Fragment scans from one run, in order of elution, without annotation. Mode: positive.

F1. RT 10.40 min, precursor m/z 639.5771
- 110.0622  16
- 121.1013  18
- 147.0151  14
- 165.1062  14
- 215.1405  17
- 223.0472  19
- 224.2337  17
- 238.2556  15
- 264.2643  28
- 269.2981  20
- 271.2048  24
- 277.2853  15
- 279.1122  92
- 294.2422  24
- 335.1760  33
- 354.3670  15
- 503.3652  14
- 639.5779  100

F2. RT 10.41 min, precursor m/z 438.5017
- 95.0896  11
- 111.0846  8
- 149.0228  11
- 175.1450  7
- 181.0823  7
- 182.0921  8
- 186.2222  7
- 226.2471  7
- 238.8179  7
- 242.2805  17
- 244.2606  22
- 245.2662  7
- 280.2948  8
- 347.2524  7
- 403.3674  8
- 436.3138  8
- 436.3761  13
- 438.5029  100

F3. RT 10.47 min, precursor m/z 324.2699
- 91.0605  12
- 112.0227  8
- 119.0844  19
- 128.0523  10
- 133.1086  9
- 158.9602  8
- 179.1372  9
- 186.2139  9
- 201.1603  13
- 226.1131  11
- 266.1822  9
- 280.1713  10
- 283.3346  14
- 284.2991  11
- 299.0461  8
- 322.2509  8
- 322.3366  8
- 324.2691  100

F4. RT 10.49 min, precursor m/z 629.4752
- 93.0728  12
- 109.0999  11
- 118.0844  24
- 151.1232  11
- 153.0787  11
- 169.0867  11
- 204.0707  11
- 223.0685  13
- 264.2647  18
- 313.2692  22
- 317.2065  14
- 337.9759  13
- 377.2611  11
- 392.3322  13
- 426.3880  11
- 571.5434  12
- 627.5560  13
- 629.4755  100

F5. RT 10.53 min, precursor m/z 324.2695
- 98.0036  3
- 109.1030  4
- 111.0802  4
- 112.0209  4
- 121.0623  4
- 127.1115  5
- 136.9057  4
- 175.1447  4
- 189.1578  4
- 196.0825  5
- 204.1842  5
- 222.0453  3
- 242.1315  5
- 255.0627  5
- 284.1382  4
- 286.3239  11
- 322.3041  5
- 324.2689  100

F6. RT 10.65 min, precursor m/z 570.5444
- 122.0818  29
- 123.1184  15
- 124.0880  42
- 125.0708  18
- 139.1550  15
- 181.0824  14
- 258.2767  15
- 265.2667  15
- 268.3048  31
- 269.2239  14
- 283.2626  23
- 284.2595  20
- 287.3109  15
- 311.2926  100
- 312.2984  22
- 388.3483  24
- 466.5304  14
- 570.5378  17

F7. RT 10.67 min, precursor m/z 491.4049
- 124.0885  72
- 139.1479  60
- 151.1072  62
- 212.2127  57
- 236.2443  61
- 240.2608  76
- 242.2840  86
- 253.1964  65
- 270.3088  100
- 296.3265  92
- 319.1434  55
- 349.1962  61
- 350.3711  59
- 364.2059  57
- 431.3795  72
- 489.3078  94
- 489.4348  72
- 489.5141  66

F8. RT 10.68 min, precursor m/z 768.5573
- 71.8985  16
- 120.9686  22
- 164.0064  43
- 183.0645  16
- 184.0707  100
- 185.0724  16
- 249.2516  16
- 480.5143  99
- 481.5156  67
- 482.5174  19
- 625.5222  20
- 626.5114  24
- 628.5483  31
- 699.4779  17
- 725.5054  19
- 726.5270  16
- 766.5736  27
- 768.5616  37

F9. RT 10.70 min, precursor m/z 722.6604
- 109.1031  9
- 159.1182  7
- 160.1329  8
- 184.0718  100
- 185.0746  18
- 264.2618  7
- 273.2603  8
- 327.2522  9
- 328.2275  8
- 361.2734  26
- 364.2629  9
- 466.5298  15
- 510.5488  8
- 521.4960  7
- 576.5925  8
- 719.6311  10
- 720.5527  10
- 722.6545  41

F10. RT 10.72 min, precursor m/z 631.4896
- 122.0945  11
- 145.0956  10
- 167.1354  10
- 257.2483  12
- 264.2668  18
- 287.3168  12
- 307.1407  12
- 307.2138  11
- 319.2200  14
- 321.2373  29
- 365.2416  11
- 518.3539  15
- 571.4769  20
- 576.4962  19
- 629.4750  23
- 629.5262  13
- 629.6398  15
- 631.4918  100

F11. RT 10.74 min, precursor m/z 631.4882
- 137.1343  12
- 179.1823  21
- 264.2604  20
- 277.2076  12
- 311.2515  12
- 313.2633  12
- 313.2889  12
- 314.2679  13
- 344.2244  12
- 359.2260  13
- 377.3496  13
- 471.2296  13
- 571.4630  18
- 576.4962  16
- 593.4683  12
- 629.3971  13
- 629.5314  13
- 631.4894  100

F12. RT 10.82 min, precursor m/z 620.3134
- 262.2513  61
- 282.2760  20
- 307.3066  33
- 308.2960  27
- 315.0536  18
- 325.3151  25
- 333.0657  87
- 335.3402  42
- 336.3264  25
- 353.3494  28
- 354.3535  21
- 521.2236  100
- 522.2305  26
- 523.2202  82
- 557.4494  20
- 617.4814  38
- 617.5689  58
- 618.5900  30

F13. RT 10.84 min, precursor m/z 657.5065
- 151.1145  9
- 213.2332  10
- 249.2578  9
- 257.2232  9
- 263.2327  8
- 308.3025  8
- 310.2672  8
- 318.2952  8
- 319.2260  8
- 337.2639  13
- 341.2403  8
- 341.3064  8
- 375.2788  9
- 482.2901  8
- 599.5754  8
- 618.5234  8
- 655.4705  11
- 657.5069  100

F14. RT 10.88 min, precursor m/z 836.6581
- 125.0980  13
- 184.0698  51
- 185.0768  10
- 203.1800  11
- 337.2710  10
- 361.2752  39
- 364.2899  13
- 403.3390  11
- 474.3710  11
- 498.3651  11
- 510.5630  11
- 547.5347  11
- 630.6201  10
- 802.6951  10
- 832.5762  13
- 834.5892  13
- 834.6693  14
- 836.6558  100

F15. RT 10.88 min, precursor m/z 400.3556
- 133.0971  5
- 144.1323  7
- 148.9838  9
- 164.0123  8
- 171.0621  7
- 172.1297  7
- 184.0743  8
- 229.1905  5
- 243.0635  5
- 277.1350  5
- 294.1777  6
- 330.1678  6
- 339.1574  6
- 384.3290  6
- 395.9394  6
- 398.2409  6
- 398.2727  6
- 400.3569  100

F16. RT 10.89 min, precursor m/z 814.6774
- 163.1495  7
- 184.0719  100
- 207.9965  21
- 247.2343  9
- 264.2697  25
- 265.2705  18
- 339.2849  18
- 379.3219  7
- 556.5256  9
- 604.5911  10
- 616.6009  37
- 617.5965  17
- 618.6243  10
- 634.6133  11
- 635.6211  9
- 671.6349  7
- 796.6668  8
- 811.5979  8

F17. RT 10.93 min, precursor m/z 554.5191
- 109.0988  10
- 113.0605  9
- 122.1056  9
- 134.8873  10
- 252.2682  28
- 264.2657  100
- 265.2702  28
- 270.2791  31
- 271.2789  13
- 282.2802  12
- 284.2845  9
- 284.9632  9
- 298.3069  13
- 311.2923  14
- 312.3032  16
- 493.5507  13
- 510.5600  9
- 552.6096  9

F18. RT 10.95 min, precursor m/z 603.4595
- 99.0097  23
- 101.0655  24
- 237.1554  28
- 279.1107  23
- 292.1863  21
- 319.3348  22
- 358.2772  21
- 391.3679  21
- 398.3201  22
- 543.4374  22
- 544.4391  42
- 545.4560  50
- 546.4634  22
- 560.4481  25
- 562.5396  22
- 600.5110  22
- 601.4791  40
- 603.4604  100

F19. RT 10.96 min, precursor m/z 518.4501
- 105.0631  15
- 111.0886  17
- 111.1179  17
- 128.0747  18
- 147.0296  17
- 187.1489  15
- 236.1768  26
- 264.2752  20
- 283.2609  17
- 303.3031  16
- 337.1065  17
- 459.4373  16
- 460.4477  17
- 477.4280  25
- 515.3530  19
- 515.5375  28
- 516.5356  15
- 518.4520  100

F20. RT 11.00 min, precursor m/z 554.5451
- 111.1164  21
- 226.2536  20
- 252.2670  26
- 254.2822  16
- 255.2861  16
- 264.2679  31
- 268.2966  38
- 270.2754  100
- 271.2798  33
- 311.2925  71
- 312.2951  15
- 492.5524  19
- 493.5552  35
- 496.4790  18
- 497.4683  15
- 534.5635  47
- 552.6067  22
- 554.5473  75

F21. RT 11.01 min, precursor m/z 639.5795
- 95.0856  9
- 109.1009  9
- 177.0959  11
- 200.1367  8
- 264.2658  11
- 265.2699  10
- 266.2891  9
- 273.3060  9
- 282.2748  12
- 325.3164  10
- 421.4394  10
- 436.4418  10
- 450.3640  9
- 465.2163  9
- 495.4286  9
- 510.5511  11
- 591.4846  10
- 639.5752  100

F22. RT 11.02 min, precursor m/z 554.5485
- 93.0728  13
- 264.2675  27
- 265.2688  15
- 268.3019  28
- 270.2749  69
- 273.2634  14
- 282.3122  20
- 311.2916  42
- 312.2949  13
- 492.5483  37
- 493.5484  21
- 496.4693  15
- 506.5690  12
- 507.5634  16
- 534.5614  37
- 552.5618  12
- 552.6022  15
- 554.5479  100

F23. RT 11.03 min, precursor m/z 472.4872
- 106.0639  6
- 121.0820  6
- 135.0051  7
- 138.1226  6
- 165.1242  6
- 193.0104  7
- 206.1547  6
- 234.0432  6
- 259.2759  7
- 263.2067  7
- 297.3400  6
- 364.2966  8
- 399.3326  6
- 452.4930  7
- 469.5432  37
- 470.4375  8
- 470.5257  16
- 472.4835  100

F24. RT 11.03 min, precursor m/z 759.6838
- 104.1087  3
- 124.0906  4
- 124.9979  3
- 135.1183  3
- 144.1109  3
- 146.9845  3
- 184.0717  100
- 185.0731  11
- 288.3053  3
- 313.2751  7
- 339.2892  4
- 364.8432  3
- 509.4138  3
- 510.5491  4
- 617.5939  3
- 757.5480  4
- 757.6504  4
- 759.6884  11

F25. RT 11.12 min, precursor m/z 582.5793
- 119.0865  19
- 132.1013  34
- 219.1016  18
- 282.3145  18
- 286.3137  18
- 298.3092  29
- 306.2773  28
- 311.2942  25
- 314.3419  18
- 334.3200  18
- 341.2508  22
- 511.3793  30
- 512.3806  25
- 520.5794  34
- 521.5846  26
- 537.4434  23
- 580.6003  22
- 582.5784  100

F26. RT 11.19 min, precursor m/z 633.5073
- 138.1343  14
- 166.0990  13
- 181.1999  16
- 217.1261  14
- 247.2407  18
- 259.2806  16
- 269.3116  16
- 284.2984  19
- 286.3040  15
- 321.2434  16
- 460.3758  14
- 545.3231  14
- 562.5163  26
- 571.4686  46
- 573.4846  44
- 574.4802  20
- 631.4881  56
- 633.5068  100

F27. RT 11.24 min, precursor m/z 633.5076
- 113.1347  14
- 125.0693  17
- 264.2687  15
- 266.2755  18
- 268.2980  20
- 320.3380  14
- 324.3246  15
- 342.4094  14
- 351.3358  14
- 495.4608  15
- 510.5656  15
- 511.4478  18
- 511.5570  16
- 571.4737  36
- 574.4919  17
- 631.4922  100
- 631.5861  25
- 633.5083  93

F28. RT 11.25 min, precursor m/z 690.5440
- 123.0478  5
- 124.0870  9
- 152.0839  5
- 153.0784  5
- 154.0934  5
- 166.0914  6
- 326.2642  8
- 363.3036  5
- 520.5208  5
- 550.5184  15
- 560.5012  7
- 561.5009  7
- 657.7848  5
- 685.8441  6
- 687.5549  15
- 688.5727  8
- 688.6753  23
- 690.5452  100

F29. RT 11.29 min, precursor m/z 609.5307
- 135.0051  15
- 140.1461  18
- 264.2670  31
- 282.3518  16
- 283.2612  59
- 310.2250  16
- 311.2027  15
- 311.3056  19
- 324.3170  16
- 340.3593  19
- 355.0668  26
- 356.0713  23
- 475.4557  15
- 606.4981  18
- 606.5638  26
- 606.7095  18
- 607.5161  33
- 609.5324  100

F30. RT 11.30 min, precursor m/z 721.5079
- 104.1058  12
- 175.1134  11
- 184.0716  68
- 286.3208  16
- 538.5970  19
- 551.3292  31
- 552.3307  17
- 579.5321  12
- 607.3919  92
- 608.3976  28
- 609.3864  15
- 663.4523  63
- 664.4492  27
- 685.4384  100
- 686.4337  13
- 717.5698  13
- 719.5442  34
- 719.5923  22

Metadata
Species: Homo sapiens
MS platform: maXis
Dose: pH 5.5
Treatment: culture in medium at set pH
Clinical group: cystic fibrosis
Material: cystic fibrosis sputum
Dataset: WinCF pH Experiment Dec 2015
Keywords: Cystic Fibrosis
